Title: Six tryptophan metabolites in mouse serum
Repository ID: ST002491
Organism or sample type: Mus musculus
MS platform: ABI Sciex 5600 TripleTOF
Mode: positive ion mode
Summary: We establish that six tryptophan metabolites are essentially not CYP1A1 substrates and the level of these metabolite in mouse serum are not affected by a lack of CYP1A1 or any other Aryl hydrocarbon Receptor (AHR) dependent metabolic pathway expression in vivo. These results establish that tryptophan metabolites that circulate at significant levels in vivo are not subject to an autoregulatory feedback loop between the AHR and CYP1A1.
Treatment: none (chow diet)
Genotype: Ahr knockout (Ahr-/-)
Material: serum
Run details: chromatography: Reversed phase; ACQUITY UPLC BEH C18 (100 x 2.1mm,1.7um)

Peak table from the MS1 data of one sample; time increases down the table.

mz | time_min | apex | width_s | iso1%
319.1391 | 4.79 | 1.8e2 | 28 | -
249.1845 | 4.79 | 1.4e2 | 41 | -
245.0789 | 4.79 | 1.3e2 | 18 | -
53.8440 | 4.79 | 1.2e2 | 44 | -
143.9585 | 4.79 | 1.1e2 | 41 | -
114.9699 | 4.79 | 1.0e2 | 54 | -
223.0948 | 4.79 | 7.5e1 | 23 | -
61.0080 | 4.79 | 3.9e1 | 18 | -
122.9634 | 4.84 | 2.9e2 | 246 | -
384.3106 | 4.84 | 1.5e2 | 26 | -
285.1294 | 4.84 | 1.4e2 | 10 | -
182.9610 | 4.84 | 1.1e2 | 57 | -
159.1131 | 4.84 | 1.0e2 | 10 | -
100.9562 | 4.84 | 4.5e1 | 16 | -
377.1454 | 4.88 | 4.0e2 | 13 | -
115.9630 | 4.88 | 4.3e1 | 34 | -
108.0806 | 4.88 | 3.7e1 | 31 | -
149.0229 | 4.92 | 1.5e2 | 54 | -
137.0952 | 4.92 | 7.6e1 | 18 | -
253.1644 | 4.97 | 8.9e2 | 16 | -
253.1056 | 4.97 | 4.1e2 | 23 | -
213.1100 | 4.97 | 3.2e2 | 18 | -
203.0516 | 4.97 | 2.5e2 | 23 | -
195.1008 | 4.97 | 1.4e2 | 26 | -
81.9369 | 4.97 | 6.6e1 | 36 | -
257.9803 | 5.01 | 1.0e3 | 18 | 9
134.0592 | 5.01 | 6.5e2 | 13 | -
308.9621 | 5.01 | 4.6e2 | 18 | -
232.9773 | 5.01 | 4.4e2 | 21 | 23
227.0889 | 5.01 | 3.9e2 | 13 | -
132.0438 | 5.01 | 3.3e2 | 21 | -
182.0800 | 5.01 | 3.2e2 | 13 | -
311.1095 | 5.01 | 2.7e2 | 8 | -
377.9283 | 5.01 | 2.3e2 | 18 | -
175.0333 | 5.01 | 2.1e2 | 10 | -
492.9706 | 5.01 | 2.0e2 | 13 | -
133.0512 | 5.01 | 1.9e2 | 23 | -
214.0168 | 5.01 | 1.6e2 | 13 | -
265.0971 | 5.01 | 1.3e2 | 10 | -
287.0785 | 5.01 | 1.2e2 | 10 | -
277.0116 | 5.01 | 1.0e2 | 13 | -
332.0944 | 5.01 | 9.3e1 | 18 | -
156.0424 | 5.01 | 8.0e1 | 31 | -
98.9608 | 5.01 | 7.0e1 | 36 | -
306.9210 | 5.01 | 6.2e1 | 13 | -
131.9671 | 5.01 | 4.9e1 | 41 | -
77.9985 | 5.01 | 4.5e1 | 23 | -
211.0937 | 5.05 | 1.2e3 | 16 | -
153.0902 | 5.05 | 4.2e2 | 8 | -
171.1008 | 5.05 | 3.8e2 | 8 | -
292.9899 | 5.05 | 2.3e2 | 21 | -
303.1048 | 5.05 | 1.7e2 | 10 | -
55.0102 | 5.05 | 1.4e2 | 23 | -
335.1670 | 5.10 | 5.2e2 | 13 | -
144.1014 | 5.10 | 3.7e2 | 13 | -
399.9146 | 5.10 | 6.9e1 | 13 | -
239.0884 | 5.14 | 1.4e3 | 10 | -
257.0992 | 5.14 | 5.9e2 | 13 | -
217.1061 | 5.14 | 4.7e2 | 10 | -
262.1643 | 5.14 | 3.3e2 | 13 | -
199.0952 | 5.14 | 2.1e2 | 16 | -
177.0532 | 5.14 | 1.6e2 | 18 | -
215.0159 | 5.14 | 6.8e1 | 62 | -
267.1216 | 5.14 | 5.2e1 | 36 | -
900.8134 | 5.22 | 6.8e2 | 8 | -
358.2021 | 5.22 | 4.3e2 | 13 | -
436.3428 | 5.22 | 7.5e1 | 39 | -
207.0628 | 5.27 | 3.5e2 | 16 | -
259.1149 | 5.27 | 3.4e2 | 13 | -
169.0850 | 5.27 | 2.4e2 | 18 | -
151.0750 | 5.27 | 2.0e2 | 16 | -
223.1532 | 5.27 | 1.9e2 | 8 | -
232.1526 | 5.27 | 1.7e2 | 13 | -
281.0988 | 5.27 | 1.3e2 | 18 | -
275.1459 | 5.31 | 5.0e2 | 18 | -
239.0888 | 5.31 | 4.2e2 | 21 | -
215.0872 | 5.31 | 7.3e1 | 16 | -
130.9658 | 5.35 | 6.2e2 | 207 | -
171.0987 | 5.35 | 3.3e2 | 16 | -
108.0804 | 5.35 | 4.9e1 | 23 | -
299.0443 | 5.40 | 8.3e2 | 10 | -
289.1395 | 5.40 | 7.3e2 | 21 | -
175.0342 | 5.40 | 2.3e2 | 10 | -
210.9236 | 5.40 | 1.5e2 | 23 | -
148.0393 | 5.40 | 1.5e2 | 10 | -
156.0410 | 5.40 | 7.9e1 | 13 | -
153.0224 | 5.40 | 6.8e1 | 16 | -
171.9913 | 5.40 | 6.4e1 | 26 | -
102.0912 | 5.40 | 5.1e1 | 18 | -
309.1996 | 5.44 | 2.4e2 | 21 | -
114.0907 | 5.44 | 1.7e2 | 8 | -
236.9390 | 5.44 | 1.7e2 | 26 | -
62.8666 | 5.44 | 1.3e2 | 10 | -
126.9607 | 5.44 | 1.1e2 | 21 | -
77.3432 | 5.44 | 1.0e2 | 26 | -
143.9582 | 5.44 | 1.0e2 | 21 | -
116.1064 | 5.44 | 6.3e1 | 18 | -
53.8440 | 5.44 | 5.8e1 | 26 | -
241.1042 | 5.48 | 5.8e2 | 21 | -
183.1009 | 5.48 | 3.0e2 | 10 | -
82.9962 | 5.48 | 1.4e2 | 199 | -
356.2274 | 5.53 | 3.2e2 | 16 | -
119.0855 | 5.53 | 1.1e2 | 21 | -
379.1926 | 5.57 | 3.6e2 | 10 | -
371.1047 | 5.57 | 9.2e1 | 21 | -
223.0952 | 5.57 | 7.6e1 | 36 | -
245.0766 | 5.57 | 7.5e1 | 18 | -
145.9290 | 5.57 | 6.7e1 | 49 | -
287.1456 | 5.61 | 6.2e2 | 10 | -
215.1255 | 5.61 | 3.9e2 | 13 | -
346.1955 | 5.61 | 2.6e2 | 16 | -
146.0594 | 5.61 | 2.3e2 | 18 | -
91.0535 | 5.61 | 2.3e2 | 16 | -
261.1278 | 5.61 | 1.8e2 | 21 | -
638.3508 | 5.61 | 1.8e2 | 23 | -
229.1051 | 5.61 | 1.7e2 | 39 | -
225.1125 | 5.61 | 1.6e2 | 26 | -
626.3504 | 5.61 | 1.1e2 | 10 | -
400.1717 | 5.61 | 6.4e1 | 16 | -
169.0850 | 5.70 | 1.0e3 | 10 | -
151.0748 | 5.70 | 9.9e2 | 8 | -
141.0903 | 5.70 | 9.4e2 | 10 | -
361.1818 | 5.74 | 2.5e2 | 8 | -
749.4153 | 5.74 | 2.5e2 | 18 | -
313.1415 | 5.74 | 1.8e2 | 47 | -
185.1155 | 5.74 | 1.3e2 | 28 | -
84.9588 | 5.74 | 7.9e1 | 28 | -
303.1409 | 5.79 | 9.2e2 | 21 | -
302.1968 | 5.79 | 6.8e2 | 10 | -
279.0933 | 5.79 | 1.5e2 | 21 | -
245.1383 | 5.83 | 1.4e3 | 16 | -
316.0603 | 5.83 | 7.9e2 | 16 | -
140.0674 | 5.83 | 5.6e2 | 57 | -
596.3412 | 5.83 | 3.4e2 | 21 | -
349.1827 | 5.83 | 2.5e2 | 23 | -
287.1346 | 5.83 | 1.8e2 | 16 | -
365.2057 | 5.83 | 1.7e2 | 18 | -
309.2041 | 5.83 | 1.6e2 | 49 | -
98.9604 | 5.83 | 8.3e1 | 62 | -
881.3398 | 5.87 | 9.7e2 | 18 | -
849.3290 | 5.87 | 4.6e2 | 8 | -
153.0910 | 5.87 | 2.2e2 | 21 | -
227.0884 | 5.92 | 1.1e3 | 16 | -
71.9287 | 5.92 | 1.2e2 | 137 | -
209.1171 | 5.92 | 9.5e1 | 54 | -
499.2881 | 5.96 | 3.2e2 | 21 | -
423.2199 | 5.96 | 2.8e2 | 13 | -
225.1094 | 6.00 | 1.3e3 | 16 | -
167.1060 | 6.00 | 3.5e2 | 16 | -
860.4934 | 6.00 | 1.8e2 | 13 | -
116.0707 | 6.00 | 8.3e1 | 41 | -
213.1108 | 6.05 | 6.9e2 | 21 | -
195.0994 | 6.05 | 4.1e2 | 10 | -
811.2700 | 6.05 | 3.2e2 | 13 | 75
838.2303 | 6.09 | 2.9e2 | 16 | 51
833.2468 | 6.09 | 1.5e2 | 21 | 146
157.0858 | 6.13 | 9.6e2 | 10 | -
771.2905 | 6.13 | 6.3e2 | 26 | 79
181.0833 | 6.13 | 6.2e2 | 18 | -
243.1222 | 6.13 | 5.1e2 | 13 | -
707.4115 | 6.13 | 3.7e2 | 18 | 54
257.1389 | 6.13 | 3.6e2 | 16 | -
822.2572 | 6.13 | 3.2e2 | 21 | 95
259.1511 | 6.13 | 3.1e2 | 18 | -
139.0754 | 6.13 | 2.2e2 | 8 | -
306.1911 | 6.13 | 1.7e2 | 18 | -
783.2839 | 6.13 | 1.4e2 | 16 | -
311.2066 | 6.17 | 6.3e2 | 13 | -
303.1335 | 6.17 | 4.6e2 | 8 | -
373.1464 | 6.17 | 4.1e2 | 18 | -
356.2641 | 6.17 | 4.0e2 | 10 | -
782.2803 | 6.17 | 2.7e2 | 34 | 110
328.2324 | 6.17 | 2.2e2 | 13 | -
253.1046 | 6.22 | 1.1e3 | 10 | -
255.1201 | 6.22 | 7.1e2 | 10 | -
179.1058 | 6.22 | 2.6e2 | 13 | -
55.0079 | 6.22 | 1.8e2 | 98 | -
84.9597 | 6.22 | 5.6e1 | 36 | -
421.2028 | 6.26 | 1.4e3 | 10 | -
347.1674 | 6.26 | 9.6e2 | 18 | 20
285.1305 | 6.26 | 6.2e2 | 16 | -
467.2451 | 6.26 | 2.7e2 | 10 | -
393.2086 | 6.26 | 2.5e2 | 21 | -
325.1850 | 6.26 | 2.0e2 | 10 | -
837.7285 | 6.26 | 1.8e2 | 10 | -
971.5527 | 6.26 | 1.8e2 | 16 | -
177.0537 | 6.26 | 1.5e2 | 18 | -
848.4885 | 6.26 | 1.3e2 | 26 | -
203.0521 | 6.26 | 7.4e1 | 18 | -
610.3541 | 6.30 | 4.7e2 | 18 | 43
818.4770 | 6.30 | 2.4e2 | 16 | -
194.1154 | 6.30 | 1.7e2 | 10 | -
185.1146 | 6.30 | 1.5e2 | 8 | -
279.0920 | 6.30 | 8.1e1 | 21 | -
236.1674 | 6.30 | 7.4e1 | 13 | -
143.0706 | 6.35 | 1.1e2 | 18 | -
199.0956 | 6.35 | 8.1e1 | 23 | -
232.9855 | 6.39 | 5.0e2 | 16 | -
332.0965 | 6.39 | 1.3e2 | 21 | -
341.0960 | 6.39 | 9.5e1 | 36 | -
